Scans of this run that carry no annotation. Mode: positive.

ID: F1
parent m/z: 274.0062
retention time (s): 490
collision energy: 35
ProductMz,Abundance
130.084,2
149.128,3
163.191,13
172.118,6
175.145,6
189.202,3
203.147,8
215.229,9
217.146,4
228.020,4
230.178,5
233.008,100
238.081,6
246.982,3
251.092,7
255.252,11
256.119,32
259.317,8

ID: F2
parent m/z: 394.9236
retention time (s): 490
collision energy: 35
ProductMz,Abundance
141.121,5
149.071,29
186.162,11
195.093,11
242.984,3
249.233,18
250.078,5
255.212,18
265.075,6
266.305,13
278.240,8
293.024,20
307.879,12
320.341,10
331.207,46
334.837,10
337.084,16
338.953,25
348.061,16
349.274,6
351.722,11
353.889,100
356.811,2
365.188,10
369.021,21
370.968,13
371.776,7
377.069,47
385.790,11

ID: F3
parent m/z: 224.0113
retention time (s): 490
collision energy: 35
ProductMz,Abundance
121.051,4
138.145,2
139.149,4
146.826,7
153.099,23
154.139,6
154.908,2
164.057,10
167.128,6
177.206,3
178.195,7
179.902,8
181.069,5
182.919,100
194.074,3
196.148,6
201.033,9
206.082,17
207.170,58
208.058,42
208.996,19
210.086,6

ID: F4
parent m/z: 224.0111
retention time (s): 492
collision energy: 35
ProductMz,Abundance
128.006,2
152.056,12
178.016,6
179.216,2
180.229,4
181.020,6
182.958,100
204.076,4
205.072,3
206.232,12
207.180,38
208.141,18
209.220,6

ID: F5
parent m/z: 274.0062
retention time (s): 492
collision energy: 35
ProductMz,Abundance
120.991,7
137.016,9
138.181,3
144.993,14
147.163,9
149.145,10
162.916,4
171.172,2
203.112,10
207.165,12
210.173,2
214.893,10
217.213,18
228.118,25
231.203,9
232.919,100
238.935,7
245.942,19
246.879,18
250.860,20
255.042,42
256.133,58
264.863,12

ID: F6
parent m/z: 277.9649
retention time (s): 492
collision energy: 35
ProductMz,Abundance
109.148,3
219.070,5
221.174,3
222.069,3
232.208,4
233.212,3
235.134,100
236.249,31
236.990,44
248.922,4
249.940,6
260.171,16

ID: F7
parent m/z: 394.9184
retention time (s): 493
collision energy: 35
ProductMz,Abundance
133.009,16
143.164,6
149.118,39
150.816,15
159.102,21
161.071,49
172.888,7
187.051,15
211.828,26
239.113,22
248.928,5
265.164,24
280.838,8
283.072,7
304.907,15
307.306,7
311.311,32
319.144,32
320.039,30
321.189,5
322.864,7
332.914,17
335.227,8
339.028,70
349.194,58
350.911,26
353.682,100
362.013,19
366.731,52
371.363,24
376.429,63
377.067,21
379.069,42
384.156,15
385.183,19

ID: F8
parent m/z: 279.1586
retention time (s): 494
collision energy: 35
ProductMz,Abundance
148.987,40
167.031,31
201.177,3
204.898,100
232.891,2
235.243,5
236.145,3
237.258,7
237.900,16
243.192,3
250.870,9
251.938,2
260.802,8
264.183,3

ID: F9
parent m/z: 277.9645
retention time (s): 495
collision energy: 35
ProductMz,Abundance
221.971,3
235.140,100
236.291,16
236.967,43
249.891,2
254.732,5
259.102,9
260.044,15
266.026,2

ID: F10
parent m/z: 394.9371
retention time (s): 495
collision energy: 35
ProductMz,Abundance
141.056,5
170.150,10
183.844,4
187.168,4
200.839,7
223.270,12
265.017,5
268.832,10
283.212,18
293.051,30
303.312,12
307.273,5
311.055,18
339.070,16
349.063,57
351.259,5
353.889,100
367.254,8
371.427,19
373.933,47
376.450,68
377.125,38
385.017,4
386.320,28

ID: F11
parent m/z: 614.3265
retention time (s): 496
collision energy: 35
ProductMz,Abundance
369.923,18
457.789,12
464.910,13
481.470,31
527.045,28
534.202,17
540.764,14
552.318,39
557.687,42
570.770,18
571.639,33
572.755,48
578.005,17
581.936,100
584.045,29
589.968,9
591.301,50
595.341,14
596.717,31
599.744,12
604.697,18
609.082,23
612.655,22

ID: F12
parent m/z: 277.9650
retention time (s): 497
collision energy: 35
ProductMz,Abundance
163.038,2
176.910,6
180.218,3
181.035,2
203.101,3
221.265,3
231.105,4
235.114,100
236.200,21
236.931,52
249.988,7
257.090,3
259.183,7
260.006,23

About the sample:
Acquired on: LTQ-FT (Thermo Fisher Scientific)
This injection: a blank or control run
Project: LC-MS analysis of parsley
Accession: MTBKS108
